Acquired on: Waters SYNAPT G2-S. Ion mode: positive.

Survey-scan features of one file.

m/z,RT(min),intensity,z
445.032,6.52,5.6e2,-
336.035,6.52,3.5e2,-
472.532,6.53,4.1e2,-
471.534,6.53,5.8e2,-
447.031,6.53,3.6e2,-
500.028,6.54,4.8e2,-
603.040,6.55,4.7e2,-
393.030,6.55,7.1e2,-
505.024,6.55,5.9e2,-
608.028,6.55,4.7e2,-
553.030,6.55,3.6e2,-
395.027,6.56,4.1e2,-
717.020,6.57,5.1e2,-
716.023,6.58,5.1e2,-
1196.019,6.58,4.5e2,-
717.023,6.59,6.0e2,-
336.036,6.62,4.9e2,-
709.033,6.62,4.1e2,-
658.026,6.63,4.7e2,1
709.038,6.63,4.6e2,-
555.024,6.63,3.7e2,-
606.028,6.63,5.8e2,-
450.029,6.63,3.8e2,-
656.036,6.67,3.7e2,-
714.034,6.67,5.4e2,-
662.026,6.68,5.6e2,-
660.029,6.68,7.2e2,-
150.105,6.68,5.0e2,-
391.031,6.69,5.6e2,-
551.034,6.69,3.8e2,-
472.529,6.69,3.7e2,-
447.028,6.69,4.7e2,-
716.027,6.70,5.0e2,-
658.037,6.71,5.1e2,-
442.042,6.71,4.8e2,-
604.033,6.71,4.1e2,-
553.034,6.71,3.8e2,-
552.036,6.72,4.5e2,-
395.026,6.72,3.7e2,-
447.031,6.72,5.2e2,-
443.033,6.73,3.6e2,-
1198.028,6.73,3.5e2,-
658.031,6.74,6.4e2,-
1194.024,6.74,6.5e2,-
709.034,6.74,3.6e2,-
556.026,6.74,3.6e2,-
716.028,6.76,5.0e2,-
656.035,6.76,3.9e2,-
550.034,6.77,5.1e2,-
505.021,6.77,4.5e2,-
472.528,6.77,3.7e2,-
1196.023,6.77,4.9e2,-
495.037,6.77,7.4e2,-
1192.031,6.78,3.7e2,-
393.033,6.79,7.3e2,-
500.031,6.80,4.5e2,-
472.533,6.80,4.5e2,-
447.031,6.80,4.1e2,-
471.531,6.80,3.6e2,-
389.038,6.81,3.8e2,-
1035.025,6.83,3.6e2,-
710.034,6.84,4.1e2,-
450.025,6.86,7.1e2,-
662.027,6.86,5.4e2,-
709.037,6.86,4.8e2,-
658.035,6.87,5.8e2,-
716.018,6.87,4.0e2,-
498.035,6.87,3.5e2,-
1198.019,6.87,3.8e2,-
658.031,6.89,7.3e2,-
473.529,6.89,3.7e2,-
150.105,6.90,4.2e2,-
471.530,6.91,4.0e2,-
336.036,6.91,5.2e2,-
498.031,6.92,4.1e2,-
709.031,6.92,4.5e2,-
603.032,6.92,4.1e2,-
447.030,6.93,4.2e2,-
658.037,6.93,5.2e2,-
556.026,6.93,4.0e2,-
717.024,6.94,6.2e2,-
1196.026,6.94,4.6e2,-
709.039,6.94,4.2e2,-
1194.038,6.95,5.1e2,-
553.030,6.95,4.4e2,-
656.036,6.95,3.6e2,-
716.022,6.96,4.7e2,-
500.029,6.96,3.6e2,-
442.032,6.97,5.9e2,-
608.026,6.97,5.2e2,-
611.024,6.97,3.7e2,-
716.024,6.98,5.0e2,-
471.533,6.98,4.3e2,-
658.033,6.98,6.5e2,-
712.040,6.98,3.9e2,-
1192.028,6.99,5.0e2,-
553.029,6.99,4.1e2,-
710.035,6.99,3.6e2,-
551.035,6.99,4.1e2,-
500.031,7.00,3.8e2,-
603.035,7.00,7.0e2,-
1194.030,7.00,5.5e2,-
395.027,7.00,4.7e2,-
473.529,7.00,4.7e2,-
716.029,7.01,5.0e2,-
709.035,7.02,4.9e2,-
1115.526,7.02,3.7e2,1
393.031,7.02,7.3e2,-
389.036,7.02,4.3e2,-
447.028,7.05,4.6e2,-
1192.039,7.06,3.9e2,-
1194.038,7.07,4.4e2,-
656.039,7.07,4.4e2,-
603.031,7.08,3.9e2,-
662.024,7.08,5.0e2,-
336.035,7.08,4.9e2,-
611.024,7.09,3.6e2,-
1192.028,7.09,5.2e2,-
550.036,7.09,4.4e2,-
389.037,7.09,3.5e2,-
1198.024,7.10,4.0e2,-
340.030,7.11,7.3e2,-
603.038,7.11,6.2e2,-
608.028,7.11,4.0e2,-
664.024,7.11,3.7e2,-
609.031,7.11,4.7e2,-
498.032,7.12,3.8e2,-
604.034,7.13,4.5e2,-
715.033,7.13,7.0e2,-
1194.028,7.14,5.9e2,-
472.529,7.14,5.2e2,-
717.022,7.15,5.6e2,-
716.026,7.16,4.9e2,-
606.029,7.16,6.4e2,-
550.036,7.16,4.2e2,-
498.037,7.17,3.7e2,-
716.017,7.17,3.8e2,-
716.026,7.19,4.7e2,-
342.027,7.19,3.5e2,-
445.032,7.20,4.2e2,-
603.040,7.21,4.3e2,-
1196.022,7.21,3.6e2,-
1192.026,7.22,5.4e2,-
603.032,7.22,5.8e2,-
606.023,7.22,4.1e2,-
658.024,7.22,3.7e2,-
500.029,7.23,5.2e2,-
717.023,7.23,6.2e2,-
555.028,7.23,4.1e2,-
447.030,7.23,4.4e2,-
1192.036,7.24,5.2e2,1
550.032,7.27,4.3e2,-
658.041,7.27,4.1e2,-
556.024,7.28,5.1e2,-
662.030,7.28,5.1e2,-
717.029,7.28,3.5e2,-
604.036,7.28,3.8e2,-
1194.024,7.29,5.9e2,-
472.530,7.29,4.1e2,-
656.034,7.30,3.6e2,-
662.021,7.30,3.8e2,-
608.026,7.32,5.0e2,-
1194.035,7.32,3.9e2,-
395.030,7.33,3.6e2,-
1192.027,7.33,4.6e2,-
389.036,7.34,3.6e2,-
550.034,7.34,4.9e2,-
393.030,7.35,7.0e2,-
342.028,7.35,3.5e2,-
662.026,7.37,5.8e2,-
658.035,7.37,5.2e2,-
611.019,7.37,3.7e2,-
604.034,7.37,4.0e2,-
150.106,7.37,3.8e2,-
472.531,7.37,5.4e2,-
1194.024,7.37,5.3e2,-
505.022,7.38,4.0e2,-
1196.018,7.38,4.7e2,-
473.528,7.38,3.5e2,-
656.035,7.39,4.5e2,-
609.025,7.39,7.5e2,-
471.535,7.39,4.4e2,-
1192.035,7.39,4.3e2,-
445.032,7.39,5.9e2,-
447.028,7.40,5.8e2,-
608.023,7.40,3.8e2,-
716.015,7.40,3.7e2,-
471.530,7.42,4.0e2,-
717.022,7.43,6.5e2,1
550.032,7.43,4.5e2,-
336.036,7.43,4.4e2,-
662.030,7.44,5.3e2,-
447.026,7.45,4.8e2,-
1037.018,7.45,3.7e2,-
1033.036,7.45,3.9e2,-
445.032,7.46,4.1e2,-
664.019,7.46,4.0e2,-
658.026,7.46,3.6e2,-
1198.021,7.49,4.0e2,-
716.026,7.50,5.5e2,-
472.530,7.50,4.5e2,-
450.024,7.50,6.1e2,-
606.029,7.50,5.3e2,-
340.032,7.50,5.1e2,-
1033.032,7.50,4.1e2,-
553.027,7.51,3.6e2,-
604.033,7.52,4.0e2,-
1035.028,7.54,3.8e2,-
556.024,7.54,4.9e2,-
447.029,7.55,4.8e2,-
710.033,7.55,4.6e2,-
553.028,7.55,3.5e2,-
550.033,7.55,5.1e2,-
1196.023,7.55,4.9e2,-
662.026,7.57,5.8e2,-
471.532,7.57,4.5e2,-
710.033,7.57,4.3e2,-
660.036,7.58,4.2e2,-
659.030,7.58,3.7e2,-
717.024,7.59,4.8e2,-
554.031,7.59,5.7e2,-
472.530,7.59,4.1e2,-
553.028,7.60,4.8e2,-
712.037,7.60,5.1e2,-
1196.023,7.60,4.6e2,1
611.021,7.61,3.7e2,-
1194.026,7.61,6.1e2,-
717.025,7.61,4.9e2,-
603.035,7.61,7.5e2,-
447.028,7.61,5.5e2,-
498.031,7.62,4.4e2,-
660.033,7.62,5.2e2,-
608.028,7.62,4.9e2,-
1033.025,7.62,3.8e2,-
393.030,7.63,6.0e2,-
472.533,7.63,5.0e2,-
505.020,7.63,5.0e2,-
717.020,7.63,4.2e2,-
500.030,7.63,4.0e2,-
716.027,7.64,3.6e2,-
342.026,7.64,4.5e2,-
551.035,7.64,3.7e2,-
339.032,7.65,3.7e2,-
664.022,7.65,4.2e2,-
709.036,7.66,4.3e2,-
471.531,7.66,3.7e2,-
450.025,7.66,7.2e2,-
445.031,7.66,5.6e2,-
150.105,7.66,5.0e2,-
656.034,7.66,4.7e2,-
1194.039,7.66,3.8e2,-
606.032,7.66,5.4e2,-
660.032,7.67,5.3e2,-
1192.026,7.67,5.2e2,-
473.530,7.67,4.1e2,-
662.024,7.67,4.7e2,-
553.030,7.67,4.4e2,-
716.023,7.67,4.3e2,-
550.036,7.67,5.4e2,-
395.028,7.67,3.6e2,-
710.030,7.68,3.8e2,-
554.027,7.68,7.2e2,-
472.530,7.68,4.5e2,-
391.033,7.71,6.2e2,-
658.033,7.72,4.3e2,-
712.022,7.76,3.8e2,-
605.040,7.76,3.8e2,-
660.025,7.78,3.7e2,1
393.034,7.80,3.7e2,-
660.030,7.81,4.2e2,-
714.020,7.82,3.9e2,-
552.027,7.84,3.9e2,-
442.037,7.86,5.2e2,-
1192.035,7.89,4.7e2,-
658.032,7.93,7.4e2,-
393.029,7.93,5.7e2,-
711.023,7.93,5.4e2,-
500.032,7.93,4.4e2,-
1198.026,7.93,4.3e2,-
498.032,7.93,3.9e2,-
471.533,7.94,3.8e2,-
342.025,7.94,3.8e2,-
445.032,7.96,5.7e2,-
660.027,7.96,6.6e2,-
662.027,7.97,5.0e2,-
556.024,7.97,3.7e2,-
1194.037,7.97,3.6e2,-
606.029,7.97,6.7e2,-
553.030,7.97,4.1e2,-
660.029,7.98,6.6e2,-
716.025,7.98,4.9e2,-
1194.024,7.98,5.7e2,-
472.531,7.98,4.2e2,-
556.023,7.98,3.9e2,-
393.030,7.99,6.3e2,-
1194.035,8.00,5.2e2,-
1192.022,8.01,5.4e2,-
395.029,8.01,3.6e2,-
393.034,8.01,5.4e2,-
340.030,8.01,6.6e2,-
709.036,8.02,4.0e2,-
505.021,8.03,3.7e2,-
447.028,8.03,4.3e2,-
606.025,8.03,4.1e2,-
656.032,8.04,4.0e2,-
553.029,8.04,4.4e2,-
1198.024,8.04,4.4e2,-
662.026,8.05,6.5e2,-
471.533,8.06,5.1e2,-
498.031,8.07,3.5e2,-
717.024,8.07,5.6e2,-
658.036,8.07,4.8e2,-
473.528,8.07,4.5e2,-
717.021,8.07,6.4e2,-
716.027,8.07,6.1e2,-
608.026,8.08,4.8e2,3
1196.024,8.08,5.7e2,-
656.035,8.09,4.4e2,-
714.030,8.09,6.3e2,-
609.032,8.09,4.9e2,-
604.033,8.11,5.2e2,-
340.034,8.11,3.8e2,-
709.037,8.11,3.7e2,-
553.030,8.14,3.8e2,-
391.037,8.15,4.5e2,-
445.032,8.15,5.0e2,-
603.029,8.15,5.0e2,-
1194.027,8.16,5.1e2,-
471.534,8.16,3.9e2,-
714.033,8.17,6.6e2,-
395.027,8.18,5.5e2,-
1192.033,8.18,5.9e2,-
656.037,8.19,4.2e2,-
505.022,8.21,5.0e2,-
717.024,8.22,6.3e2,-
556.027,8.22,3.5e2,-
500.030,8.22,4.3e2,-
662.025,8.23,5.2e2,-
551.033,8.23,3.9e2,-
611.025,8.24,3.7e2,-
1196.024,8.25,5.3e2,-
336.037,8.25,3.8e2,-
550.034,8.26,7.3e2,-
447.026,8.26,3.9e2,-
450.024,8.26,7.0e2,-
473.530,8.26,4.5e2,-
1198.023,8.27,4.3e2,-
606.035,8.27,4.2e2,-
608.027,8.27,3.7e2,-
502.030,8.27,3.6e2,-
471.532,8.27,3.8e2,-
500.029,8.28,4.0e2,-
872.033,8.28,3.8e2,-
1194.029,8.30,5.4e2,-
150.105,8.30,4.8e2,-
709.033,8.30,4.5e2,-
604.028,8.30,3.5e2,-
603.035,8.30,6.9e2,-
556.025,8.30,4.6e2,-
716.029,8.31,4.9e2,-
715.505,8.31,3.7e2,-
658.029,8.31,5.0e2,-
498.034,8.32,3.8e2,-
979.031,8.33,4.1e2,-
339.032,8.33,3.8e2,-
604.038,8.33,6.4e2,-
717.022,8.34,5.0e2,1
660.023,8.34,4.7e2,-
473.529,8.34,3.8e2,-
1196.015,8.37,3.9e2,-
608.029,8.37,3.7e2,-
603.042,8.38,5.0e2,-
1194.035,8.38,3.7e2,1
606.034,8.39,4.3e2,-
342.026,8.39,3.7e2,-
1194.022,8.41,4.6e2,-
714.033,8.43,6.0e2,-
709.036,8.43,3.7e2,-
553.032,8.44,3.7e2,-
1190.042,8.44,4.3e2,-
447.030,8.44,4.8e2,-
554.025,8.45,6.3e2,1
662.026,8.45,6.0e2,-
495.028,8.45,3.6e2,-
389.037,8.46,4.3e2,-
656.036,8.46,4.1e2,-
710.036,8.46,4.2e2,-
709.041,8.46,4.0e2,-
500.030,8.46,3.7e2,-
1194.027,8.47,4.6e2,-
395.027,8.47,4.0e2,-
1196.033,8.48,3.7e2,-
472.530,8.48,4.8e2,-
336.037,8.48,6.8e2,-
604.036,8.48,4.0e2,-
1033.026,8.49,3.6e2,1
716.023,8.49,5.5e2,-
553.031,8.49,4.0e2,-
471.531,8.50,4.3e2,-
658.032,8.51,6.0e2,-
